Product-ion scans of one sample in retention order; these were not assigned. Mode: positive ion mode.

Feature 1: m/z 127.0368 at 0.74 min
strong (>30%): 127.0385
medium (5-30%): 84.9602 109.0299
weak (<5%): 78.9932 81.0653 84.0422 102.9678 108.0430

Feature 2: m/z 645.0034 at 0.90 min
strong (>30%): 263.9630 478.4316 622.0357 645.0064
medium (5-30%): 265.9405 293.0666 373.0413 375.9217 388.8851 489.4068

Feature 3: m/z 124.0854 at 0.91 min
strong (>30%): 124.0854
medium (5-30%): 83.0602 84.9544

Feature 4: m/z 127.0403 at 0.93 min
strong (>30%): 127.0381
medium (5-30%): 84.9586 102.9702 105.0226 109.0515
weak (<5%): 81.0335 84.0424 85.9630 108.0423 109.0266

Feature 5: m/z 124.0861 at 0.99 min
strong (>30%): 124.0855
medium (5-30%): 79.0393 82.9776 84.9588 95.0826 97.0336 102.9639 119.0175

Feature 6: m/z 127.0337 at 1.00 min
strong (>30%): 84.9608 102.9707
medium (5-30%): 99.0027 110.9936 116.9635 120.9793

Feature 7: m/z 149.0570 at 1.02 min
strong (>30%): 149.0588
medium (5-30%): 78.9968 84.9625 86.9489 99.0019 105.0352 122.0190 130.0077 130.0883 134.9918

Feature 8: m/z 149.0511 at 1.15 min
strong (>30%): 105.0315 132.0051
medium (5-30%): 95.0892 98.9952 115.9981 131.9230 132.0916 137.0076

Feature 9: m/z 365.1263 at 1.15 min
strong (>30%): 192.9405 221.9701 252.9456 261.0653 277.0270 302.9153 321.1351 337.2080 354.2271 357.2316

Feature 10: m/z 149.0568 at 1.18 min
strong (>30%): 149.0599
medium (5-30%): 84.9589 105.0354 106.0447 131.9918 138.0304 147.0321
weak (<5%): 85.0459 115.9458 133.0257

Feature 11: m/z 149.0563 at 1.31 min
strong (>30%): 149.0602
medium (5-30%): 84.9675 98.0157 105.0325 109.0335 130.0111 132.0033
weak (<5%): 77.0376 88.9539 130.0870

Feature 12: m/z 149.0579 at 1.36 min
strong (>30%): 149.0591
medium (5-30%): 79.0165 102.0088 105.0338 111.0865 126.9723 130.0808 140.0273
weak (<5%): 122.0204 130.0081

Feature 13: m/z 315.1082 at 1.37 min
strong (>30%): 149.0600
medium (5-30%): 105.0326 150.0595 231.0601 232.9477 246.0578 281.2633 294.9610 303.1824
weak (<5%): 272.1496

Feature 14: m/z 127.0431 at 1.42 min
strong (>30%): 84.9574
medium (5-30%): 97.0269 97.9790 102.9709 114.0289 120.9816

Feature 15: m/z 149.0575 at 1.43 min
strong (>30%): 149.0607
medium (5-30%): 105.0294 130.0058 132.0047 139.0220 147.0313
weak (<5%): 81.0319 108.0044 112.0306 124.0887

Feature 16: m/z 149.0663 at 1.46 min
strong (>30%): 105.0346 130.0854 138.0016 139.0107
medium (5-30%): 88.0131 89.0567 95.0494 114.0426 132.0436 139.0301

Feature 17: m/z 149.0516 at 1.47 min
strong (>30%): 105.0331 130.0817 133.0772 139.0179
medium (5-30%): 98.0217 122.0201 144.9521 144.9801

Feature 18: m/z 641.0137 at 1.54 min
strong (>30%): 117.0727 206.0599 226.0011 248.9359 368.9424 536.0277 540.0031 553.9887 575.8843 602.0228

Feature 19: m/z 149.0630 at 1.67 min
strong (>30%): 149.0607
medium (5-30%): 84.9583 93.0653 95.0457 105.0333 122.0156 130.0067 131.0517 132.9787
weak (<5%): 88.0130

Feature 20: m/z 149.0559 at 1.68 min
strong (>30%): 149.0592
medium (5-30%): 84.9662 105.0335 108.9469 126.0351 132.0089 135.0433
weak (<5%): 99.0047 104.0477 130.0768

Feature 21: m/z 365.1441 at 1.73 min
strong (>30%): 259.8410 296.9172 301.1422 302.9567 332.1261 339.2192 340.3736 340.9286 344.3851 363.1642

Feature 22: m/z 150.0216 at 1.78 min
strong (>30%): 105.0333
medium (5-30%): 98.0199 107.0455 122.0187 127.0338 129.0200 146.0280

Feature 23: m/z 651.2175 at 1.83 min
strong (>30%): 337.1040
medium (5-30%): 337.0065 338.1029 339.1095 357.8820 394.0199 469.8320 488.1079 523.9943 591.2866

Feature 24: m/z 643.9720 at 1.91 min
strong (>30%): 122.9562 328.8776 347.9799 480.5575 556.8044 602.0398 641.0067
medium (5-30%): 261.1078 362.8643 526.9486

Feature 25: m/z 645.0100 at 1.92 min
strong (>30%): 371.0674 371.4364 645.0105
medium (5-30%): 144.0009 438.8849 470.9893 498.9562 518.9144 532.5132 591.9753

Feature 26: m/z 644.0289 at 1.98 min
strong (>30%): 263.0632 289.9891 340.0004 459.3655 479.1617 540.0046 557.5591 563.4886 602.0330 641.0186

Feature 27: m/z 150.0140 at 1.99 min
strong (>30%): 150.0141
medium (5-30%): 84.9586 88.0135 89.0511 98.9740 106.0325 122.0192 127.9910 131.9265 146.0294

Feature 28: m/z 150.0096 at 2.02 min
strong (>30%): 78.9949 84.9585 90.0632 91.0528 104.0106 105.0384 106.0471 138.0329 150.0122
medium (5-30%): 128.0208

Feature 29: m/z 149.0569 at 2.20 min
strong (>30%): 149.0605
medium (5-30%): 100.0758 105.0318 132.0552 136.0261 147.0506
weak (<5%): 112.0463 122.0217 130.0872

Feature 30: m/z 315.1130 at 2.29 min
strong (>30%): 149.0591
medium (5-30%): 105.0312 150.0644
weak (<5%): 131.0655 178.9432 227.9580 237.9122 261.0696 270.8644 300.9202

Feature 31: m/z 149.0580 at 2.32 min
strong (>30%): 149.0581
medium (5-30%): 98.0121 105.0326
weak (<5%): 105.0669 110.0031 131.9748 132.0020 137.0023

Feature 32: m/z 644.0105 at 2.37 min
strong (>30%): 644.0105
medium (5-30%): 365.8736 471.5057 476.8304 602.0219 622.0377 640.9913 641.5258
weak (<5%): 299.1474 469.2109

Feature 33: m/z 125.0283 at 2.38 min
strong (>30%): 84.9590

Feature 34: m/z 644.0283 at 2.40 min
strong (>30%): 296.9437 374.8192 386.0458 456.3438 476.6526 484.9133 538.9277 600.4279 602.0251 640.9987

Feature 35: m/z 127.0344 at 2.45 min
strong (>30%): 84.9600
medium (5-30%): 82.0648 99.0465 102.9676 108.0432 120.9803

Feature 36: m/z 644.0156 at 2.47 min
strong (>30%): 644.0092
medium (5-30%): 318.8828 582.8930 640.9941
weak (<5%): 280.9634 408.9101 545.3699 560.9232 579.3760 602.0276

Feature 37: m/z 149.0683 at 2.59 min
strong (>30%): 122.0212 130.0871 132.0037 134.9979 146.0338

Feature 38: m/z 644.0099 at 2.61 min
strong (>30%): 644.0149
medium (5-30%): 214.1242 244.9291 261.0439 397.0428 471.0851 581.8010 602.0090 602.3952 642.0219

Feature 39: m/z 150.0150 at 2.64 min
strong (>30%): 97.0528 98.0167 105.0341 108.9882 111.0117 116.9991 122.0201 131.9918 132.0118 137.0307

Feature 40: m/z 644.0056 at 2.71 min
strong (>30%): 644.0090
medium (5-30%): 294.2540 294.9604 325.1833 350.9422 439.3640 469.1717 536.8774 540.0538 602.0323

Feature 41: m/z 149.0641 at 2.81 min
strong (>30%): 84.9630 105.0318 109.0659 126.0145 128.0206 131.0909 131.8409 138.9800

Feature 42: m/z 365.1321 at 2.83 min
strong (>30%): 208.0576 251.1035 255.9525 284.9226 300.9318 321.1286 328.1083 329.8877 341.8951 358.1369

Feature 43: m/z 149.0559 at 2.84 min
strong (>30%): 97.0248 105.0353 122.0207 126.9930 131.0903 137.0257 138.0028 140.0229
medium (5-30%): 77.0036 132.0054

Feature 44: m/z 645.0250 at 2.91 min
strong (>30%): 337.1014 378.9492 399.0916 448.4906 481.4545 528.9053 553.3631 581.9185 587.6278 645.0172

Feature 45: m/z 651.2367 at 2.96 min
strong (>30%): 337.1076
medium (5-30%): 86.0835 323.0154 337.1585 338.1054 340.1107 340.3618 475.7428 494.1369 576.4050

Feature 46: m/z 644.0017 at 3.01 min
strong (>30%): 292.7888 416.1973 425.8782 491.9319 493.9575 513.2378 527.0030 556.6752 622.0356 642.0128

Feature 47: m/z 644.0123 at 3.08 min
strong (>30%): 644.0046
medium (5-30%): 226.9980 231.0986 271.9991 362.9278 364.4504 445.9413 462.8539 475.0644 622.0217

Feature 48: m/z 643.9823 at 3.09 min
strong (>30%): 226.9981 227.0216 296.9681 318.9427 388.1903 411.2103 496.2886 594.0349 637.1683 641.0045

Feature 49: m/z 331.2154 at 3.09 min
strong (>30%): 149.0583
medium (5-30%): 116.0652 120.0795 150.0593 153.0921 161.0978 180.0517 182.0281 205.0072 265.0959

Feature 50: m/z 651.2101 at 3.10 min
strong (>30%): 337.1001
medium (5-30%): 168.0391 338.1084 358.2240 440.0316 475.4925 482.3740 517.3580 547.0251 563.0244

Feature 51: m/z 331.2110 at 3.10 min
strong (>30%): 149.0597 331.2096
medium (5-30%): 124.0856 182.0928 196.0368 201.0031 227.0193 263.9936 321.1409 329.1940

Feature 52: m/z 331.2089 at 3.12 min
strong (>30%): 149.0592 331.2105
medium (5-30%): 115.0749 136.9496 150.0601 157.1001 161.1988 263.1885 290.8886 329.1872

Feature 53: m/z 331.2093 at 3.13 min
strong (>30%): 149.0591 331.2092
medium (5-30%): 329.1968
weak (<5%): 163.0727 194.9481 200.9821 215.0192 272.0554 277.0977 287.9458

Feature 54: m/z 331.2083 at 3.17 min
strong (>30%): 331.2086
medium (5-30%): 149.0598 329.1947
weak (<5%): 81.0345 149.0374 150.0647 160.9873 184.9816 286.0062 292.9852

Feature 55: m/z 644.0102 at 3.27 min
strong (>30%): 644.0133
medium (5-30%): 212.8996 224.9395 254.9069 306.9129 334.7704 408.3156 495.9117 502.9294 509.5065

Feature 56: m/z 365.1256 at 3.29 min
strong (>30%): 167.0385 194.9455 243.0840 283.1356 283.9405 294.1456 302.0909 304.9808 322.9670 363.1454

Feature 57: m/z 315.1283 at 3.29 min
strong (>30%): 149.0595
medium (5-30%): 105.0321 150.0608 249.0670
weak (<5%): 150.0308 161.0092 248.9014 267.0162 278.8549 295.1682

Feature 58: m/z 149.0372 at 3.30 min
strong (>30%): 84.9578 92.9759 105.0332 106.0812 116.0001 122.0214 131.9988

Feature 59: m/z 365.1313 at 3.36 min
strong (>30%): 365.1359
medium (5-30%): 99.9870 118.9726 193.9682 222.1172 235.9234 263.0976 298.9253 341.4236 344.7310

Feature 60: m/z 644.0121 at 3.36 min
strong (>30%): 644.0200
medium (5-30%): 136.0600 213.8018 239.0254 275.0208 310.9796 350.8650 483.7406 622.0327 640.9768

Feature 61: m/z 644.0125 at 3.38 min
strong (>30%): 644.0139
medium (5-30%): 310.9078 310.9343 443.0604 444.9813 462.9433 473.5675 481.6935 543.4384 640.2634

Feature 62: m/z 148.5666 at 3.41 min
strong (>30%): 103.0555 105.0319 137.0043 145.0234 145.0508
medium (5-30%): 124.9970 125.0576 132.0084 132.1009 140.9501

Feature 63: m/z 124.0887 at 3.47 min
strong (>30%): 124.0870
medium (5-30%): 84.0407 84.9569 93.0661 118.0062
weak (<5%): 109.0300 115.9681

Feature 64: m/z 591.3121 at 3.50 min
strong (>30%): 343.1630 591.3190
medium (5-30%): 195.0915 277.1422 343.1211 344.1756 410.0705 479.9737 506.8765 589.2885

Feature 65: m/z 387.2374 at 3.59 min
strong (>30%): 387.2366
medium (5-30%): 97.0643 123.0736 175.9921 177.0176 188.9126 194.9649 244.9494 282.9095 377.0898

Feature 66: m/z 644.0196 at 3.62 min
strong (>30%): 159.0128 180.9336 450.3204 467.9601 469.8034 476.0147 556.8618 590.4883 599.3314 641.0051

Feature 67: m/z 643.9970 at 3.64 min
strong (>30%): 644.0045
medium (5-30%): 170.9898 283.1007 337.0836 348.9972 451.0265 452.9068 508.0477 520.3660 578.4717

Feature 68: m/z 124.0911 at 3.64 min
strong (>30%): 81.0716 102.9694

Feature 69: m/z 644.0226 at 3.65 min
strong (>30%): 176.8962 199.1226 270.9800 271.1432 311.9089 416.0143 502.9441 535.5612 551.8621 635.1358

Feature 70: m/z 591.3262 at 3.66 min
strong (>30%): 343.1658
medium (5-30%): 164.0693 211.1002 237.1530 269.1303 283.1459 344.1728 345.1711 422.0711 467.2415

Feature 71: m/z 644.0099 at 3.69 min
strong (>30%): 644.0121
medium (5-30%): 159.0055 229.0355 299.8794 363.2391 371.9928 403.8022 436.0271 544.1024 557.4707

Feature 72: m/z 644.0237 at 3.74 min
strong (>30%): 127.0823 280.9000 296.9472 359.8781 463.1788 482.2995 499.1053 514.4713 625.1072 640.9654

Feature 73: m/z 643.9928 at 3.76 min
strong (>30%): 203.9764 264.9079 290.0956 290.9113 392.9041 458.8256 473.5322 480.2310 513.9684 607.9894

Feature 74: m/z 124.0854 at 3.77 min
strong (>30%): 124.0863
medium (5-30%): 84.0450
weak (<5%): 98.0186 110.0375

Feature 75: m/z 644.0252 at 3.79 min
strong (>30%): 212.9212 277.9663 337.2141 373.0881 467.1249 481.1780 508.5761 540.4205 561.5180 622.9100

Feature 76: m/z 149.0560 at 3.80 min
strong (>30%): 105.0333
medium (5-30%): 95.0494 102.0917 118.0077 122.0696 123.0898 131.9715

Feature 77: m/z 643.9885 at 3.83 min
strong (>30%): 152.9683 178.9739 179.9714 296.8787 373.9809 395.8667 448.1729 498.0615 512.7848 622.0392

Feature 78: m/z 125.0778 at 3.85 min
strong (>30%): 84.9580 125.0816
medium (5-30%): 102.9719 111.0168 115.0291

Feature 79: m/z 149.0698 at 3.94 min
strong (>30%): 105.0334 126.0140 138.0005
medium (5-30%): 113.0207 122.0202 126.9674 133.0619

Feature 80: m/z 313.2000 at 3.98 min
strong (>30%): 149.0596 313.1981
medium (5-30%): 179.0148 235.0488 243.9939 247.0775 252.1306 266.9110 271.1541 275.0029

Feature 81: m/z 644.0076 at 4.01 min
strong (>30%): 644.0091
medium (5-30%): 140.0685 246.9194 372.6891 386.8777 409.2468 434.2789 442.8241 444.8172 641.0569

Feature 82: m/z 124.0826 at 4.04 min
strong (>30%): 84.0447 84.0602 113.9636 115.9459

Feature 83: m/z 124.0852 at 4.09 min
strong (>30%): 124.0870
medium (5-30%): 80.0468 84.0541 90.9450 99.0184

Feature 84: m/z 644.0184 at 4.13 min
strong (>30%): 644.0099
medium (5-30%): 264.9388 333.0944 337.1024 353.9766 422.2872 505.6642 540.9340 577.9856 623.0294

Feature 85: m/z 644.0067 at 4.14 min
strong (>30%): 644.0076
medium (5-30%): 211.9932 224.0743 226.0586 265.9484 308.9957 348.1868 383.3219 387.0639 500.1050

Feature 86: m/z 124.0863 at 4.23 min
strong (>30%): 124.0867
medium (5-30%): 107.0626

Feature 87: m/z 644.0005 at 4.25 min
strong (>30%): 644.0100
medium (5-30%): 84.0442 149.0531 151.0085 191.0297 241.0103 281.1104 333.9039 467.9976 504.5994

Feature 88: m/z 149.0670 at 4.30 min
strong (>30%): 77.0368 96.0523 105.0296 114.0318 124.0451 130.0111 130.0871 131.9993

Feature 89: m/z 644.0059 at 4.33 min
strong (>30%): 644.0091
medium (5-30%): 146.0912 283.0907 336.9810 338.0338 375.1900 393.1140 420.8125 493.9313 635.7596

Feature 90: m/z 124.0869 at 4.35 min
strong (>30%): 124.0864
medium (5-30%): 123.0570 123.0907 124.0364

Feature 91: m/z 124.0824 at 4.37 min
strong (>30%): 124.0855
medium (5-30%): 84.9548 101.9925 111.0414

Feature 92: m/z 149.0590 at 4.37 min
strong (>30%): 149.0580
medium (5-30%): 77.0351 88.0732 103.0405 105.0238 139.0161 146.0293

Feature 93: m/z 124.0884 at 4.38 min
strong (>30%): 124.0871
medium (5-30%): 112.9865
weak (<5%): 90.9457 99.9497 107.0852

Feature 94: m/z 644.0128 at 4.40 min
strong (>30%): 644.0166
medium (5-30%): 133.0304 266.9557 291.1665 313.1839 399.2030 515.3512 580.9592 598.0395 641.0106

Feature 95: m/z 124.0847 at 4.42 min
strong (>30%): 124.0858
medium (5-30%): 84.9626 96.9947 101.9865 102.9731 107.0612 114.0660 120.9753

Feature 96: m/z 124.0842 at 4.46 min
strong (>30%): 124.0858
medium (5-30%): 84.0443
weak (<5%): 97.0385 100.9303 102.9706

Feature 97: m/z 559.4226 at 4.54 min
strong (>30%): 117.0931 291.2176 541.4019 542.4080
medium (5-30%): 237.1091 241.9962 290.9608 349.2523 428.1217 436.4593

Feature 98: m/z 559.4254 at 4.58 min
strong (>30%): 99.0803 117.0867 174.1052 175.1362 233.1792 425.3320 539.0301 541.3935
medium (5-30%): 193.0169 309.2361

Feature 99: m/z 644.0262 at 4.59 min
strong (>30%): 99.0765 293.0538 344.3947 380.0303 453.8827 532.0195 576.9938 579.8908 616.1739 622.9827

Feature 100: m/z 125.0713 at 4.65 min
strong (>30%): 84.9598 125.0706
medium (5-30%): 107.0411

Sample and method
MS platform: impact
Study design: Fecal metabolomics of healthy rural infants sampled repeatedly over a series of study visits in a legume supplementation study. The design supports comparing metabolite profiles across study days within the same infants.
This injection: run type: blank; method: C18 reverse phase, ESI positive, Maxis Impact HD
Data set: Malawi Legume Study
Tags: Stool, metabolomics
